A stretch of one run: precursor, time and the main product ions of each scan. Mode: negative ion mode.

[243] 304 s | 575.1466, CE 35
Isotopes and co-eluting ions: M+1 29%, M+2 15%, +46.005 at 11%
# MZ|RelativeIntensity
190.8668|0.078
424.9683|0.124
428.8408|0.222
429.5189|0.128
440.7189|0.064
484.4198|0.246
485.8400|0.132
486.4907|0.100
487.2884|0.229
501.4109|0.416
502.0508|0.068
504.1760|0.098
511.0019|0.143
519.0287|0.220
528.7978|0.497
529.7006|0.307
530.7321|0.467
531.3557|1.000
544.0700|0.104
551.6529|0.214
556.9535|0.168
558.1879|0.083

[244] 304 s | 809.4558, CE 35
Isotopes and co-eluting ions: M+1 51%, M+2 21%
# MZ|RelativeIntensity
662.7275|0.052
716.6987|0.163
734.7347|0.072
749.4927|0.058
762.8545|1.000
783.6365|0.057
791.2327|0.041

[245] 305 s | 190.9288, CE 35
# MZ|RelativeIntensity
146.8635|1.000

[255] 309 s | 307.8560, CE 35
# MZ|RelativeIntensity
162.9739|0.075
263.8582|1.000

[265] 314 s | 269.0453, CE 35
# MZ|RelativeIntensity
149.0028|0.070
201.1809|0.047
223.0995|1.000
225.0947|0.201
250.7634|0.050

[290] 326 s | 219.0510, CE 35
# MZ|RelativeIntensity
159.0776|0.050
172.9294|1.000
174.9409|0.722
191.2162|0.177
200.8210|0.168
204.1460|0.064

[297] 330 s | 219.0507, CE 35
# MZ|RelativeIntensity
158.9814|0.136
173.0870|1.000
175.0127|0.392
203.9185|0.073

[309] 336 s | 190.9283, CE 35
# MZ|RelativeIntensity
146.8497|1.000

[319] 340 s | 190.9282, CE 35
# MZ|RelativeIntensity
146.8562|1.000

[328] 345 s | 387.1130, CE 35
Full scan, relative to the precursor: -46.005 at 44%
# MZ|RelativeIntensity
341.2013|1.000

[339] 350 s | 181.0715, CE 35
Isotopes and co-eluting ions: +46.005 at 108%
# MZ|RelativeIntensity
58.8908|0.057
70.9931|0.047
88.9620|0.330
100.9712|0.474
112.9741|0.107
114.9744|0.043
118.8618|0.444
130.9730|0.172
136.8660|0.117
142.9451|0.108
148.9052|0.126
161.0285|0.095
163.0752|1.000

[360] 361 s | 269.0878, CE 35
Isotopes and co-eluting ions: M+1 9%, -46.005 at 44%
# MZ|RelativeIntensity
223.0997|1.000
225.0511|0.072

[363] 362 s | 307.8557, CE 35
# MZ|RelativeIntensity
262.0081|0.043
263.1682|0.063
263.9100|1.000

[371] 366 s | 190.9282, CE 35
# MZ|RelativeIntensity
146.8581|1.000

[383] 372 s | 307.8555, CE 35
# MZ|RelativeIntensity
162.8805|0.040
263.8696|1.000

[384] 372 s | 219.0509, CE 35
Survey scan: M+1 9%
# MZ|RelativeIntensity
173.0381|1.000
174.9417|0.326
183.1029|0.048
189.2269|0.041
191.1148|0.062
200.9034|0.120

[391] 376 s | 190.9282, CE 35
# MZ|RelativeIntensity
146.9274|1.000

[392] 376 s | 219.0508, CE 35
# MZ|RelativeIntensity
144.8611|0.041
173.0347|1.000
173.8917|0.077
174.9949|0.194
177.1210|0.042
183.1051|0.050
190.9530|0.057
191.9803|0.060
201.7619|0.050

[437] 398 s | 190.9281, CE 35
# MZ|RelativeIntensity
85.0687|0.462
87.0530|0.104
92.9316|0.222
98.9517|0.125
102.9564|0.566
111.0531|1.000
126.9506|0.540
132.9926|0.084
145.1056|0.089
155.0629|0.137
161.1258|0.370
162.9649|0.285
163.9036|0.278
172.8487|0.372
176.1484|0.340

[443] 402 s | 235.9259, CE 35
# MZ|RelativeIntensity
145.8882|1.000
191.8459|0.122

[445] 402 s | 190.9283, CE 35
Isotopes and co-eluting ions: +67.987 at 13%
# MZ|RelativeIntensity
86.9987|0.333
89.0016|0.068
92.9835|0.781
102.8528|0.861
110.9266|1.000
119.0618|0.189
127.1557|0.266
144.9872|0.203
154.9191|0.160
156.9196|0.042
163.1331|0.269
164.0126|0.051
171.0448|0.176
173.1319|0.546
176.0854|0.561

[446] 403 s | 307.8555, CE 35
# MZ|RelativeIntensity
263.8401|1.000

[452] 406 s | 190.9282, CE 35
# MZ|RelativeIntensity
146.8502|1.000

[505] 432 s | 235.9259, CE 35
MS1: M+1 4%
# MZ|RelativeIntensity
145.8734|1.000

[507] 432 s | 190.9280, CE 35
# MZ|RelativeIntensity
146.8152|1.000

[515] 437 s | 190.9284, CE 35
# MZ|RelativeIntensity
146.8813|1.000

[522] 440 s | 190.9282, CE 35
# MZ|RelativeIntensity
146.8474|1.000

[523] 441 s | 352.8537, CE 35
# MZ|RelativeIntensity
190.8658|0.096
218.9058|0.069
262.8687|1.000
264.9437|0.167
306.9984|0.439
308.2606|0.051
308.9980|0.111

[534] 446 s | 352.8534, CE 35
# MZ|RelativeIntensity
191.0015|0.049
218.9213|0.065
221.1544|0.043
262.9337|1.000
264.9939|0.126
307.1410|0.334
308.7278|0.145

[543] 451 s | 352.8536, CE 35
# MZ|RelativeIntensity
146.9626|0.042
218.9107|0.090
221.0828|0.054
262.8091|1.000
264.8734|0.232
307.0674|0.486
308.1072|0.068
309.0205|0.174
335.1836|0.050

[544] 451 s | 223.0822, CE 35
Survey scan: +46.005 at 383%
# MZ|RelativeIntensity
163.0297|1.000
176.9769|0.140
178.9738|0.069
204.9413|0.041

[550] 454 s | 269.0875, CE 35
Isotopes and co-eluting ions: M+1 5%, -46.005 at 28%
# MZ|RelativeIntensity
223.1070|1.000
224.9941|0.071

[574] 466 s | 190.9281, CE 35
# MZ|RelativeIntensity
146.8639|1.000

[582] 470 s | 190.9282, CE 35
# MZ|RelativeIntensity
146.8384|1.000

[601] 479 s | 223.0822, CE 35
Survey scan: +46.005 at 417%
# MZ|RelativeIntensity
162.9730|1.000
177.0868|0.123
179.0475|0.059
205.1172|0.072

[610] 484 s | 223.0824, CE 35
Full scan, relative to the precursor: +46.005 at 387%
# MZ|RelativeIntensity
163.0223|1.000
176.9954|0.063
179.1084|0.044
204.9921|0.045

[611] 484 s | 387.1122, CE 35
# MZ|RelativeIntensity
341.1188|1.000
368.9491|0.071

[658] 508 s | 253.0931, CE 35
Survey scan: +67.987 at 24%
# MZ|RelativeIntensity
207.0206|1.000

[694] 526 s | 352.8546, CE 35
# MZ|RelativeIntensity
218.8892|0.044
221.1984|0.055
262.8429|1.000
264.9178|0.168
307.1029|0.387
308.9884|0.213

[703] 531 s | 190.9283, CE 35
# MZ|RelativeIntensity
146.8152|1.000

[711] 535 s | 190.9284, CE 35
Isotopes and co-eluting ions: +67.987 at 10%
# MZ|RelativeIntensity
146.8960|1.000

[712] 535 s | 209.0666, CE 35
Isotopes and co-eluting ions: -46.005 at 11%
# MZ|RelativeIntensity
163.0061|1.000
164.9769|0.082
181.0437|0.043

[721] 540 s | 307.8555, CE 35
# MZ|RelativeIntensity
163.1342|0.064
261.1098|0.062
263.8559|1.000

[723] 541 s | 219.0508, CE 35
# MZ|RelativeIntensity
172.9912|1.000
174.9244|0.224
181.1910|0.050
191.0793|0.075
201.0842|0.141

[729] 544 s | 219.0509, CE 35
# MZ|RelativeIntensity
108.8623|0.041
127.0227|0.084
137.0632|0.128
145.1589|0.066
146.8902|0.049
173.0388|1.000
175.0457|0.187

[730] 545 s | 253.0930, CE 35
# MZ|RelativeIntensity
88.9935|0.042
132.8824|0.048
162.8362|0.076
207.0464|1.000
209.0419|0.105

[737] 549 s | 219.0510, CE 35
# MZ|RelativeIntensity
125.0435|0.083
129.1284|0.073
173.0144|1.000
174.8902|0.342
190.9772|0.140
200.9458|0.192

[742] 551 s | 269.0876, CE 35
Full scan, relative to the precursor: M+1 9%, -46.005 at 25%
# MZ|RelativeIntensity
223.0860|1.000
225.0317|0.095

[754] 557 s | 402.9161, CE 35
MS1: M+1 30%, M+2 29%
# MZ|RelativeIntensity
288.9404|1.000

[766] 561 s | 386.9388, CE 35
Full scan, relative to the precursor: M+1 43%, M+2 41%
# MZ|RelativeIntensity
272.9526|1.000

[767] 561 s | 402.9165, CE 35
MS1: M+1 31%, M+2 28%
# MZ|RelativeIntensity
288.9484|1.000

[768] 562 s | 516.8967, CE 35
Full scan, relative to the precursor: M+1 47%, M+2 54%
# MZ|RelativeIntensity
273.0320|0.071
289.0345|0.090
402.8774|1.000

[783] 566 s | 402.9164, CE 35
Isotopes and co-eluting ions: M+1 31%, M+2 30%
# MZ|RelativeIntensity
288.9366|1.000

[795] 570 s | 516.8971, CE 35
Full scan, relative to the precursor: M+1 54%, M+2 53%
# MZ|RelativeIntensity
272.9868|0.072
288.9954|0.093
402.9882|1.000

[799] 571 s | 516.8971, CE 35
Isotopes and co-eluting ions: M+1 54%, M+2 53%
# MZ|RelativeIntensity
274.0512|0.058
289.0106|0.080
289.9698|0.065
403.0555|0.658
403.9316|1.000

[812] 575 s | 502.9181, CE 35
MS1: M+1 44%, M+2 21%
# MZ|RelativeIntensity
158.9586|0.040
273.0034|0.460
274.0127|0.292
275.0217|0.287
386.9244|0.527
388.0060|0.839
388.9665|1.000

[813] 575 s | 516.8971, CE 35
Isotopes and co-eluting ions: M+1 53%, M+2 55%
# MZ|RelativeIntensity
275.0414|0.054
288.9530|0.090
290.9224|0.051
402.9281|0.470
404.1230|0.302
405.0092|1.000

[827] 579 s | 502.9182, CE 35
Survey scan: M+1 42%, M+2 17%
# MZ|RelativeIntensity
158.9589|0.042
272.9772|0.435
274.0205|0.248
275.0511|0.311
386.9196|0.517
388.0050|0.914
388.9735|1.000

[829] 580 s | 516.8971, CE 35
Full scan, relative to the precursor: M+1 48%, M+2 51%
# MZ|RelativeIntensity
275.0635|0.043
288.9560|0.123
290.9559|0.053
402.9247|0.417
404.1470|0.238
405.0120|1.000

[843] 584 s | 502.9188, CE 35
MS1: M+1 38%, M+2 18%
# MZ|RelativeIntensity
272.9801|0.537
274.0196|0.308
275.0486|0.349
386.9861|0.582
388.0179|0.985
388.9386|1.000

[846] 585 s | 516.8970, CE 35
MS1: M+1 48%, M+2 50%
# MZ|RelativeIntensity
275.0281|0.067
288.9843|0.113
290.8972|0.060
402.9753|0.459
404.0887|0.221
405.0493|1.000

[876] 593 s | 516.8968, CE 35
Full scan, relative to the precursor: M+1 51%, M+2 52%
# MZ|RelativeIntensity
273.0722|0.068
288.9703|0.078
402.9419|1.000

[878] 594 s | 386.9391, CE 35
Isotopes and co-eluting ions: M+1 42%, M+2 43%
# MZ|RelativeIntensity
272.9620|1.000

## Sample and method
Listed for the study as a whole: Petroselinum crispum, blank sample
MS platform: LTQ-FT (Thermo Fisher Scientific)
This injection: organism: Petroselinum crispum; cultivar: Paramount; tissue: shoot; treatment: cultivation shelf grown
Data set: LC-MS analysis of parsley
